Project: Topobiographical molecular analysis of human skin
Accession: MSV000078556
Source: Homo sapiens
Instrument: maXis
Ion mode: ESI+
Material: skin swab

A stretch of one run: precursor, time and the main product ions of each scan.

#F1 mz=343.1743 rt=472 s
(104.985 63)
(105.033 515)
(106.036 63)
(141.957 55)
(163.075 999)
(164.074 98)
(165.084 58)
(167.141 55)
(176.973 66)
(179.181 66)
(203.167 66)
(245.227 52)
(258.038 66)
(281.247 58)
(299.261 86)
(307.216 60)
(309.206 58)
(327.285 55)
(332.876 60)
(340.392 112)
(341.295 40)
(341.394 69)

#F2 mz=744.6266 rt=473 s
(122.081 203)
(133.085 229)
(158.120 195)
(159.099 220)
(161.132 212)
(177.111 313)
(185.130 178)
(191.182 229)
(192.954 169)
(207.119 169)
(221.139 296)
(224.153 161)
(225.110 178)
(228.175 169)
(239.143 178)
(265.165 186)
(283.141 212)
(307.118 161)
(337.104 999)
(338.118 161)
(357.332 203)
(361.236 169)
(365.128 169)
(398.387 212)
(430.889 186)
(445.309 178)
(446.833 237)
(487.233 195)
(564.027 169)
(573.387 178)
(691.482 169)
(706.284 178)
(727.555 931)
(728.552 533)
(729.562 296)
(742.632 322)

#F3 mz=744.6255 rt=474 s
(119.087 188)
(133.083 152)
(141.108 152)
(144.089 145)
(147.116 181)
(157.104 145)
(160.988 152)
(161.132 166)
(177.111 319)
(227.134 239)
(239.236 181)
(269.724 246)
(299.246 195)
(301.706 181)
(331.238 145)
(337.100 999)
(353.220 210)
(365.129 188)
(367.949 188)
(379.131 166)
(383.242 159)
(414.189 188)
(423.356 166)
(433.360 159)
(473.285 166)
(602.519 166)
(631.475 159)
(684.518 152)
(706.299 181)
(727.498 152)
(727.552 608)
(727.607 232)
(728.559 275)
(741.552 159)
(741.629 275)
(742.638 427)

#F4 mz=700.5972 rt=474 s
(105.030 156)
(133.086 156)
(163.079 156)
(207.025 184)
(215.090 142)
(217.101 170)
(221.148 142)
(227.128 142)
(243.949 156)
(265.164 198)
(270.285 198)
(283.184 170)
(309.291 170)
(311.293 156)
(313.292 177)
(320.716 191)
(343.150 170)
(349.244 156)
(352.738 198)
(357.338 248)
(377.229 156)
(384.197 149)
(399.276 149)
(411.268 170)
(459.273 283)
(463.893 177)
(485.291 177)
(511.851 142)
(656.012 177)
(665.474 163)
(666.427 149)
(683.531 999)
(684.535 319)
(685.523 156)
(686.549 149)
(697.470 163)

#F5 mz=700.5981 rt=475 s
(95.088 149)
(105.034 265)
(133.086 272)
(134.097 163)
(135.084 143)
(135.101 149)
(151.110 143)
(155.184 143)
(163.077 299)
(177.110 245)
(214.111 170)
(221.132 149)
(223.145 156)
(233.073 149)
(239.149 177)
(265.164 197)
(284.262 149)
(309.186 149)
(310.199 143)
(313.303 265)
(315.319 156)
(337.107 448)
(357.345 272)
(358.338 170)
(371.332 156)
(384.138 163)
(399.733 156)
(415.651 183)
(459.280 224)
(478.277 183)
(527.288 190)
(583.328 149)
(683.524 999)
(684.534 564)
(685.534 204)
(692.402 156)

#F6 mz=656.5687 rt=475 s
(126.087 148)
(133.081 406)
(177.116 195)
(221.133 148)
(223.133 195)
(227.119 180)
(237.167 148)
(260.150 187)
(264.947 180)
(265.162 390)
(269.284 242)
(271.243 203)
(272.194 164)
(278.045 172)
(283.174 156)
(283.211 148)
(298.204 203)
(309.183 172)
(313.319 320)
(314.321 172)
(347.233 164)
(357.339 297)
(373.269 203)
(376.183 187)
(381.252 203)
(415.257 172)
(446.384 203)
(451.316 156)
(552.474 250)
(595.478 265)
(620.436 164)
(639.503 999)
(640.513 414)
(653.466 164)
(654.423 164)
(654.480 234)

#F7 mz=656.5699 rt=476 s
(95.088 59)
(131.070 59)
(133.086 281)
(139.147 62)
(150.009 62)
(154.093 59)
(155.109 59)
(155.181 62)
(161.122 68)
(167.110 74)
(175.095 80)
(177.112 112)
(203.113 65)
(221.137 115)
(265.165 171)
(313.311 183)
(314.317 112)
(327.196 68)
(339.133 130)
(353.233 62)
(357.327 124)
(358.336 80)
(359.191 95)
(366.139 68)
(373.135 62)
(415.253 192)
(458.867 71)
(496.662 71)
(596.454 65)
(604.449 65)
(639.503 999)
(640.511 310)
(641.519 136)
(642.511 80)
(653.439 71)
(654.577 106)

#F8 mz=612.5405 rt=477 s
(111.123 45)
(133.086 66)
(137.060 38)
(177.109 59)
(193.119 41)
(205.149 36)
(210.112 49)
(221.137 66)
(225.257 47)
(264.177 43)
(277.220 36)
(283.179 41)
(295.184 40)
(299.225 38)
(309.197 36)
(313.312 61)
(314.311 126)
(317.172 41)
(323.260 38)
(327.215 65)
(353.265 40)
(357.332 86)
(358.350 43)
(371.216 59)
(390.214 36)
(507.869 43)
(541.000 38)
(552.466 45)
(577.474 38)
(594.896 36)
(595.359 36)
(595.479 999)
(596.483 176)
(597.471 86)
(597.496 50)
(610.437 40)

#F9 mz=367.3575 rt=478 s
(111.119 28)
(133.102 51)
(143.088 27)
(145.100 30)
(147.118 26)
(157.102 30)
(159.118 31)
(173.133 39)
(199.147 34)
(241.193 22)
(365.135 999)

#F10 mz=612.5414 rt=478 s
(133.086 437)
(134.103 132)
(139.109 165)
(168.112 139)
(172.852 132)
(177.112 212)
(191.105 146)
(200.821 152)
(219.197 139)
(222.145 132)
(223.201 139)
(233.042 126)
(267.159 146)
(275.174 132)
(277.213 245)
(295.183 251)
(299.063 139)
(313.305 159)
(317.239 185)
(337.119 126)
(351.276 126)
(357.329 139)
(365.147 152)
(371.226 298)
(372.218 152)
(407.254 126)
(411.244 139)
(411.349 132)
(445.384 159)
(548.285 132)
(588.574 132)
(594.503 126)
(595.477 999)
(596.476 734)
(597.489 311)
(598.482 126)

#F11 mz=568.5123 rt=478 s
(105.032 61)
(117.089 65)
(133.084 184)
(139.114 58)
(177.112 177)
(179.119 61)
(183.104 46)
(192.007 48)
(195.122 48)
(207.875 48)
(221.139 80)
(223.136 63)
(225.259 56)
(253.133 46)
(259.243 61)
(265.159 87)
(277.143 48)
(283.173 48)
(295.296 48)
(297.137 53)
(300.261 48)
(311.174 48)
(313.312 133)
(323.249 51)
(327.200 160)
(328.203 92)
(337.096 58)
(343.258 53)
(357.337 70)
(369.182 56)
(507.475 53)
(528.475 58)
(535.405 48)
(551.452 999)
(552.456 279)
(553.461 104)

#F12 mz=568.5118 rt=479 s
(82.063 39)
(103.075 46)
(119.085 40)
(131.068 37)
(133.086 126)
(134.089 51)
(135.102 39)
(146.106 46)
(177.111 137)
(178.119 44)
(221.136 177)
(225.260 49)
(265.162 88)
(266.159 37)
(269.284 54)
(277.269 44)
(283.171 77)
(309.181 39)
(313.306 196)
(314.307 67)
(327.202 301)
(328.204 67)
(357.335 86)
(401.364 49)
(439.254 44)
(463.403 61)
(467.362 39)
(481.200 39)
(489.333 47)
(508.431 42)
(530.223 40)
(551.452 999)
(552.453 410)
(553.460 168)
(565.482 40)
(566.471 40)

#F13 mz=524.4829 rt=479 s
(89.056 59)
(95.048 72)
(125.134 51)
(133.085 212)
(159.112 51)
(183.211 51)
(193.158 54)
(207.111 67)
(220.214 54)
(225.257 150)
(240.153 59)
(255.101 54)
(265.164 59)
(268.269 54)
(282.278 59)
(283.174 212)
(284.181 78)
(295.225 54)
(297.165 67)
(313.303 156)
(357.330 110)
(373.719 54)
(416.499 56)
(419.360 51)
(456.404 54)
(463.409 46)
(479.391 142)
(482.858 54)
(489.074 51)
(503.309 51)
(507.357 62)
(507.426 999)
(508.428 201)
(509.444 54)
(521.430 51)
(522.596 54)

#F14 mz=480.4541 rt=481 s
(89.066 73)
(133.086 186)
(141.111 194)
(141.171 67)
(149.099 59)
(151.093 51)
(155.189 51)
(163.143 59)
(177.113 122)
(195.120 167)
(213.138 65)
(221.139 70)
(223.059 59)
(223.132 130)
(225.268 51)
(235.126 51)
(239.149 389)
(240.144 59)
(263.119 59)
(269.292 54)
(286.106 54)
(297.093 57)
(313.309 81)
(337.097 54)
(357.338 40)
(358.351 51)
(381.326 51)
(419.365 43)
(426.328 59)
(435.365 108)
(442.368 65)
(445.369 54)
(463.399 999)
(464.404 265)
(465.404 186)

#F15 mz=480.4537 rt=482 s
(97.059 21)
(101.108 22)
(109.068 25)
(112.083 29)
(125.838 21)
(133.086 190)
(134.092 30)
(139.144 36)
(141.114 45)
(153.157 22)
(155.181 41)
(168.182 21)
(169.202 21)
(177.111 81)
(179.122 20)
(195.125 40)
(208.082 23)
(216.229 26)
(221.140 38)
(222.142 21)
(226.260 21)
(239.149 293)
(240.155 38)
(267.143 27)
(269.281 44)
(274.206 21)
(313.309 105)
(353.247 23)
(358.342 24)
(419.375 22)
(438.821 25)
(462.090 21)
(463.400 999)
(464.403 300)
(465.401 67)
(465.767 31)

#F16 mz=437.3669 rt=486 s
(83.927 581)
(105.071 441)
(111.025 488)
(119.083 465)
(123.080 511)
(129.072 581)
(133.088 604)
(135.122 441)
(143.084 511)
(149.093 465)
(149.131 465)
(157.104 465)
(161.132 441)
(173.134 604)
(183.114 651)
(186.094 488)
(189.161 441)
(194.107 534)
(196.123 465)
(197.119 534)
(199.153 790)
(215.154 511)
(216.182 604)
(221.133 557)
(222.144 534)
(223.143 581)
(231.140 999)
(245.220 465)
(251.142 557)
(253.164 557)
(265.166 511)
(266.196 488)
(281.187 511)
(337.122 465)
(351.228 488)
(417.721 534)

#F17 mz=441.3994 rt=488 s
(93.069 256)
(95.087 433)
(107.086 999)
(108.090 212)
(109.063 221)
(109.101 486)
(112.117 265)
(119.086 336)
(121.102 389)
(123.085 212)
(123.114 327)
(125.131 203)
(133.100 363)
(135.079 725)
(137.132 363)
(148.122 230)
(148.832 221)
(149.096 592)
(149.132 477)
(151.116 212)
(161.132 469)
(162.141 203)
(163.111 203)
(189.155 265)
(191.141 265)
(194.110 203)
(198.136 203)
(209.124 203)
(213.167 212)
(215.179 212)
(231.212 230)
(245.183 230)
(287.241 380)
(327.215 239)
(401.339 301)
(408.768 212)

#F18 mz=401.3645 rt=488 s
(107.049 327)
(107.086 293)
(121.099 362)
(123.118 414)
(125.060 345)
(128.067 482)
(132.110 396)
(133.083 379)
(133.102 345)
(135.118 327)
(139.144 379)
(147.088 345)
(147.115 345)
(149.133 414)
(157.099 638)
(177.052 327)
(185.135 362)
(189.087 379)
(202.139 362)
(212.157 362)
(219.209 327)
(245.186 327)
(245.227 327)
(267.003 379)
(275.234 379)
(291.266 999)
(293.280 414)
(343.300 310)
(352.324 327)
(354.189 414)
(367.346 241)
(381.994 327)
(383.337 379)
(399.306 551)

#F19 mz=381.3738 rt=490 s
(93.069 442)
(105.071 403)
(131.086 692)
(132.083 384)
(133.101 999)
(144.094 442)
(145.103 864)
(147.120 403)
(150.138 365)
(151.146 403)
(161.132 365)
(163.149 365)
(165.160 384)
(173.135 749)
(175.145 365)
(188.150 423)
(191.182 519)
(201.171 384)
(202.170 403)
(210.118 461)
(213.162 710)
(215.178 480)
(216.187 461)
(219.857 403)
(235.239 480)
(241.199 461)
(242.191 384)
(255.213 442)
(267.842 384)
(277.286 384)
(300.982 403)
(315.302 403)
(327.301 384)
(338.105 480)
(364.311 403)
(365.333 423)

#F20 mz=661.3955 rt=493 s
(113.064 252)
(119.053 473)
(133.085 421)
(142.939 294)
(167.103 242)
(177.116 252)
(187.086 263)
(215.087 221)
(221.083 221)
(277.177 231)
(281.247 221)
(314.264 252)
(319.190 221)
(332.107 231)
(337.206 284)
(338.127 231)
(353.131 273)
(355.245 263)
(362.269 221)
(366.307 263)
(383.382 231)
(413.954 242)
(427.314 263)
(488.252 273)
(513.377 252)
(524.843 242)
(541.407 999)
(541.463 231)
(542.403 379)
(557.394 336)
(559.413 221)
(583.494 221)
(600.306 242)
(607.513 231)
(650.956 358)
(659.472 568)

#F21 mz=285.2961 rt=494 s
(83.053 434)
(97.100 912)
(101.060 434)
(103.073 434)
(117.089 673)
(125.102 500)
(131.107 521)
(135.115 456)
(137.130 456)
(139.114 521)
(146.128 456)
(149.132 717)
(155.141 521)
(159.139 456)
(163.148 434)
(167.143 652)
(173.150 587)
(177.161 456)
(181.157 825)
(187.168 999)
(191.182 456)
(195.176 434)
(199.207 434)
(201.185 456)
(207.136 434)
(207.211 500)
(209.188 434)
(215.201 521)
(229.216 955)
(244.244 565)
(256.854 456)
(266.143 630)
(268.278 478)
(270.203 500)
(283.197 456)
(283.288 630)

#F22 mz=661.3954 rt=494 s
(99.045 204)
(111.121 285)
(131.008 204)
(142.939 316)
(151.035 622)
(177.108 336)
(195.065 418)
(206.050 214)
(239.089 785)
(265.103 336)
(265.187 214)
(271.260 245)
(283.108 214)
(287.146 234)
(288.245 214)
(309.130 224)
(315.277 214)
(329.247 255)
(350.200 265)
(357.223 214)
(365.147 296)
(421.374 336)
(439.387 285)
(497.382 214)
(498.382 224)
(505.354 204)
(521.056 214)
(541.408 999)
(542.411 724)
(557.405 418)
(581.403 530)
(582.483 296)
(645.593 234)
(658.168 245)
(659.465 316)
(659.512 234)

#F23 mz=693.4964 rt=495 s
(95.082 279)
(107.085 279)
(110.105 353)
(133.083 367)
(151.077 367)
(160.910 294)
(161.135 353)
(186.121 382)
(195.150 338)
(240.116 294)
(283.241 294)
(297.281 323)
(323.219 500)
(337.101 353)
(366.135 294)
(393.228 279)
(399.221 294)
(416.238 338)
(417.228 191)
(435.241 323)
(451.354 279)
(553.362 353)
(654.476 220)
(656.490 279)
(677.461 279)
(689.498 279)
(690.482 514)
(691.446 999)

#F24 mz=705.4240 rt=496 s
(105.034 37)
(107.084 36)
(120.092 37)
(133.083 36)
(149.029 42)
(239.085 73)
(247.061 36)
(283.111 71)
(286.217 54)
(296.274 37)
(309.127 41)
(309.153 37)
(329.200 39)
(333.173 37)
(365.136 999)
(366.137 316)
(367.147 49)
(371.167 42)
(377.337 36)
(382.238 49)
(399.292 41)
(416.267 41)
(426.315 37)
(437.804 39)
(479.517 37)
(530.287 44)
(585.432 150)
(586.438 68)
(594.202 39)
(603.456 54)
(605.429 63)
(625.492 39)
(626.507 82)
(663.980 44)
(671.497 39)
(675.346 37)

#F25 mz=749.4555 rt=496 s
(119.087 139)
(173.149 379)
(175.131 139)
(203.110 133)
(231.195 139)
(232.193 126)
(243.182 164)
(261.119 126)
(269.729 164)
(270.223 158)
(298.736 145)
(327.125 133)
(327.762 139)
(328.763 158)
(337.096 209)
(365.143 171)
(365.283 145)
(405.306 133)
(425.379 126)
(507.353 126)
(584.404 126)
(585.356 145)
(586.443 126)
(593.940 145)
(629.464 999)
(630.456 506)
(647.464 145)
(649.438 126)
(681.976 133)
(682.413 126)
(704.461 126)
(735.518 139)
(743.112 126)
(744.570 133)
(746.911 158)
(747.571 177)

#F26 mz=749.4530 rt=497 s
(115.109 353)
(117.088 193)
(161.099 193)
(173.150 201)
(185.132 227)
(214.154 193)
(221.153 201)
(231.197 285)
(232.178 201)
(239.085 235)
(241.205 428)
(260.185 218)
(261.206 235)
(269.721 394)
(271.161 210)
(275.144 201)
(277.246 201)
(298.744 218)
(321.731 252)
(337.099 285)
(365.133 252)
(404.274 201)
(443.942 218)
(482.369 201)
(577.397 243)
(629.456 999)
(630.464 545)
(631.462 285)
(647.468 210)
(648.478 411)
(649.472 269)
(653.371 201)
(669.499 210)
(743.059 235)
(744.072 235)
(747.449 310)

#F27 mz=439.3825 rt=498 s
(91.055 325)
(93.059 302)
(102.048 256)
(105.073 244)
(116.080 256)
(117.071 256)
(119.083 232)
(123.085 244)
(123.118 418)
(131.084 244)
(133.099 291)
(135.082 291)
(135.124 291)
(137.130 314)
(145.050 267)
(149.096 999)
(149.135 244)
(150.099 244)
(153.122 256)
(184.135 279)
(189.163 500)
(190.166 314)
(201.021 291)
(201.128 256)
(215.136 395)
(233.195 256)
(254.190 244)
(273.192 267)
(293.270 244)
(301.221 325)
(315.224 244)
(339.302 267)
(353.220 383)
(356.269 256)
(420.350 279)
(422.359 244)

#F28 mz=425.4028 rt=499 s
(105.071 308)
(107.086 320)
(109.101 553)
(121.103 446)
(123.119 289)
(127.076 258)
(133.101 415)
(135.116 446)
(149.131 471)
(161.134 358)
(173.129 352)
(175.148 383)
(177.164 446)
(179.182 264)
(189.164 459)
(191.179 729)
(203.178 270)
(205.197 874)
(206.198 452)
(207.174 390)
(216.184 276)
(217.195 999)
(219.210 327)
(221.188 339)
(229.198 270)
(231.210 616)
(243.212 434)
(245.224 371)
(257.227 421)
(259.240 289)
(269.228 339)
(271.241 396)
(311.277 283)
(329.287 515)
(407.369 339)
(408.373 314)

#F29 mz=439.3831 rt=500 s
(93.073 490)
(95.084 411)
(105.073 450)
(109.084 431)
(119.086 411)
(123.120 744)
(131.077 490)
(135.113 392)
(136.084 529)
(147.125 568)
(148.084 392)
(149.061 411)
(149.098 626)
(150.067 431)
(150.099 431)
(162.141 490)
(163.074 568)
(163.109 431)
(175.100 392)
(176.151 470)
(195.145 431)
(197.127 392)
(201.171 411)
(203.138 490)
(226.176 372)
(231.173 587)
(233.155 490)
(239.152 490)
(249.210 490)
(287.200 431)
(381.309 392)
(387.250 411)
(407.274 431)
(416.320 392)
(421.342 999)
(422.351 450)

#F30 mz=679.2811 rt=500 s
(124.073 35)
(136.121 39)
(175.100 32)
(183.104 59)
(218.239 32)
(227.113 32)
(231.131 32)
(283.259 30)
(337.105 430)
(338.107 139)
(338.153 32)
(339.103 37)
(353.101 34)
(363.276 35)
(364.258 37)
(365.135 999)
(366.025 40)
(366.139 262)
(367.139 35)
(379.228 39)
(403.239 34)
(457.122 39)
(458.313 32)
(676.329 34)
(676.483 42)
(677.484 25)

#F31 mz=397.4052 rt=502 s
(91.053 425)
(105.071 759)
(119.089 481)
(123.122 481)
(131.088 425)
(133.101 370)
(135.116 944)
(137.132 389)
(139.988 370)
(141.161 370)
(147.117 463)
(148.122 407)
(149.136 370)
(161.132 999)
(162.131 389)
(175.150 851)
(176.968 463)
(177.167 463)
(186.148 481)
(189.164 870)
(195.130 425)
(201.165 463)
(215.180 500)
(217.189 648)
(233.219 407)
(236.988 666)
(238.999 463)
(243.208 481)
(247.244 555)
(255.235 444)
(257.227 740)
(278.014 685)
(285.266 425)
(301.285 389)
(356.348 389)
(390.772 389)

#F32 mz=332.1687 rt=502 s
(105.034 192)
(106.036 34)
(135.116 50)
(149.060 999)
(150.062 115)
(151.065 44)
(197.980 73)
(209.127 46)
(219.136 57)
(285.894 50)
(330.186 48)

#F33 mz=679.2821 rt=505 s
(141.117 64)
(163.076 52)
(225.253 48)
(243.089 55)
(265.135 60)
(273.110 48)
(277.213 45)
(283.256 76)
(298.860 48)
(309.198 60)
(337.104 670)
(338.119 79)
(339.106 74)
(340.112 48)
(350.248 52)
(364.133 50)
(365.136 999)
(365.204 48)
(366.137 169)
(367.144 124)
(375.181 45)
(383.137 45)
(390.772 50)
(403.319 45)
(414.821 48)
(453.334 45)
(469.310 45)
(562.441 45)
(675.481 45)
(676.122 57)
(676.482 74)
(677.462 48)
(677.534 50)

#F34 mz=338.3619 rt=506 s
(97.102 106)
(97.979 111)
(100.081 106)
(109.103 177)
(111.078 121)
(111.117 121)
(113.130 131)
(125.094 247)
(125.136 141)
(128.108 166)
(135.120 217)
(142.122 116)
(149.133 288)
(153.128 106)
(156.131 111)
(158.190 116)
(163.150 141)
(165.122 131)
(165.173 106)
(167.143 136)
(170.151 197)
(193.205 111)
(195.172 141)
(233.231 116)
(251.245 121)
(254.244 212)
(255.931 111)
(263.286 106)
(279.296 111)
(296.330 126)
(299.297 207)
(301.140 121)
(303.308 434)
(304.305 232)
(321.313 999)
(322.318 333)

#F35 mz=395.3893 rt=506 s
(95.086 329)
(96.089 329)
(107.091 302)
(109.100 302)
(111.113 289)
(117.069 407)
(123.118 289)
(131.086 999)
(133.100 973)
(145.099 828)
(147.117 552)
(159.117 789)
(160.117 500)
(162.141 289)
(165.167 407)
(187.146 552)
(196.126 302)
(202.170 315)
(213.158 750)
(215.185 578)
(221.222 302)
(233.221 315)
(236.243 473)
(241.199 539)
(247.244 342)
(255.209 723)
(259.240 342)
(267.211 315)
(275.275 684)
(276.282 500)
(283.241 342)
(284.246 342)
(287.268 460)
(289.288 500)
(297.261 329)
(378.332 434)

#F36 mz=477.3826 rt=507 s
(251.207 999)
(274.821 740)
(340.057 777)
(346.807 703)
(393.237 777)
(415.319 777)
(475.327 666)

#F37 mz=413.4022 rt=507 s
(105.069 186)
(110.918 85)
(115.054 127)
(119.086 141)
(125.133 96)
(129.069 116)
(132.094 79)
(133.103 133)
(145.103 102)
(147.114 155)
(157.099 79)
(159.117 135)
(160.122 135)
(161.126 226)
(171.121 119)
(173.133 99)
(177.127 152)
(191.135 104)
(199.145 85)
(201.166 119)
(205.157 96)
(213.160 99)
(214.165 104)
(227.175 96)
(235.235 155)
(241.197 102)
(255.212 93)
(261.258 138)
(273.227 93)
(297.269 90)
(301.136 158)
(353.321 150)
(395.366 999)
(396.367 497)
(397.366 104)
(411.360 432)

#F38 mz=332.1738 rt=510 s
(105.033 261)
(149.060 999)
(150.063 113)
(239.119 63)
(280.194 66)

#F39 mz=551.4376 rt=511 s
(115.077 159)
(115.111 165)
(141.112 153)
(157.117 148)
(167.141 148)
(173.154 857)
(174.155 233)
(175.140 142)
(207.036 148)
(214.155 142)
(219.212 165)
(231.194 199)
(243.175 255)
(244.179 187)
(266.172 148)
(272.191 165)
(272.700 148)
(277.213 210)
(295.223 942)
(299.246 199)
(301.220 148)
(347.278 182)
(414.845 148)
(485.808 165)
(533.462 216)
(539.914 443)
(540.412 443)
(540.490 153)
(540.915 289)
(541.421 244)
(542.388 460)
(542.886 352)
(548.430 647)
(548.926 999)
(549.373 465)
(549.434 500)

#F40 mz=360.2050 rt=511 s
(105.033 468)
(106.035 27)
(145.098 27)
(149.024 27)
(162.805 26)
(162.838 28)
(163.076 999)
(164.080 198)
(165.086 32)
(189.123 33)
(285.222 39)
(323.163 36)
